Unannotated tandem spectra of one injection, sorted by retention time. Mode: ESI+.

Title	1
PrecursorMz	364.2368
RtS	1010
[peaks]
(95.087,0.17)
(105.069,0.15)
(119.086,0.16)
(131.086,0.17)
(133.103,0.61)
(145.100,0.27)
(147.116,0.31)
(159.117,0.13)
(173.134,0.50)
(175.150,0.73)
(177.095,0.16)
(187.146,0.23)
(213.165,0.26)
(219.139,1.00)
(220.145,0.20)
(241.200,0.22)
(269.189,0.22)
(287.202,0.75)
(288.202,0.24)
(301.216,0.47)
(302.218,0.16)
(315.195,0.32)

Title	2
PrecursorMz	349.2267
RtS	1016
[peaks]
(69.073,0.09)
(93.073,0.09)
(95.086,0.14)
(97.103,0.23)
(105.071,0.16)
(107.086,0.09)
(109.101,0.13)
(119.086,0.23)
(120.089,0.08)
(125.096,0.10)
(131.085,0.10)
(133.101,1.00)
(134.102,0.15)
(145.101,0.30)
(147.117,0.25)
(159.118,0.15)
(173.131,0.18)
(253.200,0.10)
(271.203,0.21)
(289.216,0.18)
(303.231,0.49)
(304.233,0.12)

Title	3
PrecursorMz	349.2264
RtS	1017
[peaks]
(95.086,0.13)
(97.101,0.19)
(105.069,0.17)
(109.102,0.10)
(111.117,0.09)
(119.085,0.31)
(121.101,0.08)
(125.097,0.08)
(131.086,0.09)
(133.102,1.00)
(134.105,0.11)
(145.104,0.25)
(147.117,0.28)
(159.117,0.09)
(173.136,0.09)
(187.146,0.06)
(215.181,0.12)
(253.190,0.11)
(271.204,0.17)
(289.218,0.15)
(303.232,0.45)
(304.239,0.13)

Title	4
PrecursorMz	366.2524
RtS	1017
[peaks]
(95.088,0.06)
(97.101,0.10)
(105.069,0.07)
(119.086,0.22)
(125.096,0.09)
(133.102,0.59)
(145.105,0.16)
(147.118,0.13)
(148.121,0.05)
(153.125,0.06)
(157.123,0.12)
(159.116,0.06)
(173.135,0.09)
(175.150,0.05)
(215.174,0.08)
(243.213,0.05)
(253.195,0.11)
(271.207,0.25)
(289.218,0.21)
(303.232,1.00)
(304.233,0.18)
(331.222,0.05)

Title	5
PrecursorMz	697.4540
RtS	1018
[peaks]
(271.207,0.05)
(303.232,0.41)
(304.233,0.11)
(315.206,0.04)
(317.217,0.03)
(329.214,0.02)
(331.227,1.00)
(332.230,0.26)
(333.234,0.04)
(347.224,0.03)
(349.238,0.89)
(350.240,0.26)

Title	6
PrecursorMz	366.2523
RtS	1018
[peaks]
(95.085,0.05)
(97.102,0.14)
(105.072,0.09)
(119.086,0.12)
(125.096,0.11)
(131.087,0.05)
(133.102,0.66)
(134.107,0.06)
(139.112,0.07)
(145.102,0.17)
(147.118,0.19)
(153.131,0.06)
(157.124,0.09)
(173.130,0.09)
(215.178,0.10)
(243.210,0.05)
(253.195,0.11)
(271.205,0.21)
(272.209,0.06)
(289.218,0.19)
(303.232,1.00)
(304.235,0.24)

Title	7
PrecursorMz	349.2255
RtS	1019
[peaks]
(69.071,0.07)
(95.086,0.09)
(97.102,0.24)
(105.071,0.18)
(109.102,0.07)
(119.086,0.23)
(125.097,0.07)
(131.087,0.08)
(133.102,1.00)
(134.104,0.13)
(139.113,0.07)
(145.103,0.23)
(147.117,0.29)
(159.119,0.10)
(187.148,0.07)
(215.180,0.09)
(243.212,0.07)
(253.195,0.11)
(271.206,0.15)
(289.217,0.15)
(303.233,0.46)
(304.235,0.09)

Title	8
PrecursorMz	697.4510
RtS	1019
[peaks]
(271.205,0.04)
(303.233,0.34)
(304.236,0.07)
(331.227,1.00)
(332.231,0.23)
(333.233,0.02)
(349.238,0.87)
(350.243,0.18)
(351.241,0.02)

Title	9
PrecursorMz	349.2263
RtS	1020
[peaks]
(69.070,0.07)
(95.085,0.10)
(97.101,0.24)
(105.070,0.19)
(107.086,0.07)
(109.101,0.10)
(119.086,0.25)
(121.102,0.07)
(125.095,0.08)
(133.101,1.00)
(134.105,0.10)
(139.112,0.08)
(145.102,0.27)
(147.117,0.29)
(159.117,0.11)
(173.133,0.09)
(215.180,0.10)
(253.195,0.09)
(271.206,0.14)
(289.218,0.17)
(303.232,0.48)
(304.236,0.08)

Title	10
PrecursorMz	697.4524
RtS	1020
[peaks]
(271.207,0.04)
(303.232,0.37)
(304.236,0.07)
(331.228,1.00)
(332.231,0.23)
(333.236,0.02)
(349.239,0.85)
(350.241,0.19)
(351.243,0.02)

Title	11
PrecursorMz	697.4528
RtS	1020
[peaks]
(271.206,0.04)
(303.233,0.35)
(304.235,0.07)
(331.227,1.00)
(332.230,0.23)
(333.234,0.02)
(349.238,0.86)
(350.241,0.19)
(351.243,0.02)

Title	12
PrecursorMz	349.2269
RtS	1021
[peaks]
(69.070,0.07)
(81.069,0.06)
(95.087,0.10)
(97.102,0.25)
(105.071,0.18)
(119.086,0.23)
(125.097,0.08)
(131.087,0.07)
(133.102,1.00)
(134.105,0.09)
(139.113,0.05)
(145.102,0.23)
(147.118,0.29)
(159.117,0.07)
(173.135,0.06)
(187.148,0.06)
(215.180,0.09)
(253.195,0.08)
(271.205,0.13)
(289.216,0.14)
(303.232,0.46)
(304.237,0.08)

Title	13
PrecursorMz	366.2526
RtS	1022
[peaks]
(95.086,0.05)
(97.102,0.13)
(105.070,0.11)
(119.085,0.12)
(125.098,0.07)
(133.102,0.54)
(134.105,0.05)
(139.113,0.07)
(145.101,0.14)
(147.117,0.16)
(157.122,0.09)
(159.118,0.06)
(173.133,0.05)
(187.145,0.05)
(215.179,0.08)
(229.160,0.05)
(243.208,0.06)
(253.195,0.11)
(271.207,0.21)
(289.216,0.22)
(303.232,1.00)
(304.234,0.23)

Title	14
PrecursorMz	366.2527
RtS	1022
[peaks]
(95.086,0.05)
(97.101,0.15)
(105.070,0.09)
(111.117,0.05)
(119.086,0.11)
(125.097,0.07)
(131.084,0.05)
(133.102,0.58)
(139.113,0.07)
(145.102,0.21)
(147.117,0.15)
(153.129,0.06)
(157.123,0.10)
(159.118,0.05)
(173.131,0.07)
(215.178,0.06)
(243.211,0.07)
(253.196,0.09)
(271.208,0.21)
(289.217,0.20)
(303.233,1.00)
(304.236,0.21)

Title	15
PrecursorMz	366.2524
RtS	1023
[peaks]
(95.085,0.05)
(97.102,0.10)
(105.071,0.09)
(109.102,0.06)
(111.119,0.06)
(119.086,0.14)
(125.097,0.07)
(133.101,0.60)
(134.105,0.08)
(139.112,0.06)
(145.102,0.18)
(147.119,0.13)
(153.130,0.06)
(157.122,0.08)
(173.132,0.05)
(215.182,0.06)
(229.155,0.06)
(253.194,0.09)
(271.207,0.23)
(289.217,0.18)
(303.233,1.00)
(304.234,0.21)

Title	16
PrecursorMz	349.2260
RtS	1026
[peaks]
(69.071,0.07)
(81.070,0.07)
(95.086,0.08)
(97.102,0.24)
(105.070,0.19)
(109.101,0.08)
(119.086,0.25)
(125.095,0.08)
(133.102,1.00)
(134.105,0.11)
(139.112,0.07)
(145.102,0.25)
(147.117,0.35)
(159.118,0.10)
(161.133,0.07)
(173.135,0.06)
(215.180,0.10)
(253.194,0.10)
(271.205,0.16)
(289.216,0.18)
(303.232,0.50)
(304.236,0.10)

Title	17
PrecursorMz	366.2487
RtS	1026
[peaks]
(97.102,0.11)
(105.069,0.09)
(111.117,0.05)
(119.086,0.13)
(125.099,0.06)
(133.101,0.53)
(134.104,0.07)
(139.112,0.05)
(145.102,0.17)
(147.116,0.17)
(153.129,0.05)
(157.121,0.07)
(159.119,0.05)
(173.132,0.06)
(215.176,0.06)
(229.157,0.04)
(243.210,0.06)
(253.197,0.09)
(271.207,0.18)
(289.215,0.20)
(303.232,1.00)
(304.237,0.18)

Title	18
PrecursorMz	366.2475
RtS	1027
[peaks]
(97.102,0.11)
(105.070,0.10)
(119.087,0.12)
(125.096,0.07)
(133.102,0.61)
(134.105,0.06)
(139.112,0.07)
(145.102,0.15)
(147.118,0.16)
(153.129,0.05)
(157.121,0.09)
(159.117,0.06)
(173.134,0.05)
(175.150,0.05)
(215.179,0.08)
(243.210,0.06)
(253.195,0.11)
(271.207,0.19)
(272.208,0.05)
(289.215,0.23)
(303.233,1.00)
(304.236,0.21)

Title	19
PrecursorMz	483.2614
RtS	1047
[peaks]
(105.067,0.09)
(143.113,0.05)
(145.106,0.10)
(163.038,1.00)
(163.153,0.06)
(164.044,0.09)
(165.040,0.08)
(173.133,0.06)
(181.049,0.22)
(181.089,0.06)
(182.054,0.08)
(201.172,0.08)
(246.050,0.06)
(257.234,0.14)
(258.222,0.06)
(303.279,0.05)
(437.282,0.10)
(438.259,0.08)

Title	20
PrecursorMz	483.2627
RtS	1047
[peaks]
(83.082,0.05)
(95.084,0.07)
(105.075,0.06)
(119.084,0.03)
(133.105,0.03)
(135.120,0.03)
(145.050,0.04)
(145.101,0.05)
(147.116,0.03)
(161.127,0.04)
(163.039,1.00)
(164.046,0.15)
(181.046,0.23)
(182.051,0.04)
(187.146,0.03)
(257.232,0.10)
(258.221,0.05)
(437.273,0.12)
(437.338,0.06)
(438.285,0.05)
(439.371,0.03)

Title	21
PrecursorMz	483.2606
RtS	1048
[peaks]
(119.100,0.03)
(131.074,0.03)
(133.098,0.04)
(145.107,0.03)
(161.128,0.03)
(163.039,1.00)
(164.044,0.08)
(173.138,0.03)
(180.089,0.03)
(181.050,0.22)
(182.053,0.04)
(187.154,0.03)
(191.094,0.04)
(195.158,0.04)
(201.162,0.06)
(229.190,0.04)
(257.226,0.14)
(257.268,0.07)
(258.240,0.05)
(437.267,0.13)
(438.262,0.04)
(465.256,0.03)

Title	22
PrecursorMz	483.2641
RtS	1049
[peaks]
(95.087,0.04)
(131.085,0.05)
(133.102,0.14)
(145.101,0.06)
(147.118,0.04)
(159.111,0.05)
(163.041,1.00)
(164.047,0.09)
(164.126,0.04)
(175.158,0.04)
(181.048,0.16)
(257.231,0.14)
(299.352,0.04)
(437.273,0.11)
(438.285,0.05)

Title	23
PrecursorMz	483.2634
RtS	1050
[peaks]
(105.070,0.08)
(133.102,0.07)
(145.096,0.10)
(147.115,0.11)
(163.039,1.00)
(163.158,0.05)
(164.042,0.14)
(175.148,0.13)
(181.050,0.34)
(182.047,0.08)
(201.169,0.11)
(215.184,0.07)
(257.243,0.13)
(275.237,0.05)
(437.270,0.13)
(437.355,0.06)

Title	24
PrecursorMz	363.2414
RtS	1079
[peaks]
(69.071,0.20)
(81.069,0.09)
(105.070,0.25)
(109.102,0.11)
(119.086,0.21)
(121.101,0.09)
(131.085,0.29)
(133.101,1.00)
(134.103,0.10)
(145.101,0.68)
(146.100,0.11)
(147.117,0.40)
(159.117,0.23)
(161.134,0.13)
(173.134,0.16)
(175.153,0.15)
(187.147,0.28)
(201.166,0.19)
(215.177,0.10)
(257.229,0.21)
(317.247,0.61)
(318.252,0.18)

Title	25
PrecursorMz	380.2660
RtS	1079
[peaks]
(69.069,0.08)
(105.071,0.13)
(119.084,0.11)
(120.086,0.06)
(131.086,0.14)
(133.101,0.40)
(134.102,0.09)
(145.100,0.40)
(146.105,0.07)
(147.114,0.15)
(159.114,0.11)
(159.144,0.07)
(173.136,0.09)
(174.131,0.07)
(175.145,0.10)
(183.157,0.06)
(187.151,0.15)
(201.170,0.10)
(215.177,0.10)
(257.223,0.23)
(317.249,1.00)
(318.252,0.19)

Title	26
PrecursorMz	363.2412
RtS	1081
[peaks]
(69.070,0.26)
(91.058,0.10)
(95.085,0.19)
(105.071,0.39)
(119.085,0.25)
(131.085,0.19)
(133.102,0.97)
(134.106,0.16)
(135.114,0.12)
(145.101,1.00)
(147.082,0.21)
(147.116,0.55)
(159.119,0.24)
(161.132,0.09)
(173.133,0.21)
(175.148,0.14)
(187.151,0.29)
(201.162,0.25)
(257.228,0.40)
(258.236,0.11)
(317.247,0.92)
(318.250,0.17)

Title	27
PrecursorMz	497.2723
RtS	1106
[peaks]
(121.062,0.04)
(136.136,0.04)
(145.029,0.06)
(145.099,0.05)
(147.116,0.04)
(177.054,1.00)
(178.059,0.11)
(192.083,0.04)
(195.066,0.16)
(196.068,0.04)
(257.225,0.05)
(303.221,0.05)
(451.331,0.04)
(452.292,0.04)

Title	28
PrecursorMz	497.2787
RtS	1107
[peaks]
(119.086,0.02)
(133.105,0.03)
(145.027,0.09)
(145.100,0.02)
(147.117,0.02)
(150.157,0.02)
(159.125,0.03)
(177.054,1.00)
(178.058,0.11)
(187.149,0.03)
(195.066,0.14)
(196.070,0.04)
(196.108,0.02)
(257.216,0.07)
(258.216,0.02)
(450.298,0.02)
(452.280,0.03)
(479.292,0.02)

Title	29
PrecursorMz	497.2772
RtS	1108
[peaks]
(81.069,0.03)
(109.097,0.03)
(131.123,0.03)
(145.030,0.04)
(145.102,0.03)
(147.115,0.02)
(161.158,0.02)
(173.133,0.03)
(177.056,1.00)
(178.058,0.13)
(187.149,0.03)
(195.066,0.21)
(196.071,0.04)
(211.149,0.02)
(215.169,0.02)
(257.224,0.02)
(258.235,0.04)
(285.220,0.03)
(303.230,0.02)
(303.285,0.03)
(451.286,0.03)
(451.465,0.02)

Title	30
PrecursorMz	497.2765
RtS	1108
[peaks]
(145.030,0.07)
(145.098,0.03)
(159.112,0.02)
(177.055,1.00)
(178.058,0.11)
(195.066,0.17)
(257.228,0.05)
(303.228,0.02)
(451.277,0.02)

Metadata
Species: Eremophila pungens
Mass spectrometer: micrOTOF-Q II
Preparation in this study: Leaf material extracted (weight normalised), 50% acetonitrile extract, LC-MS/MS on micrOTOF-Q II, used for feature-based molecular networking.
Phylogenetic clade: h12
Material: leaf extract
Setting: eremean
Title: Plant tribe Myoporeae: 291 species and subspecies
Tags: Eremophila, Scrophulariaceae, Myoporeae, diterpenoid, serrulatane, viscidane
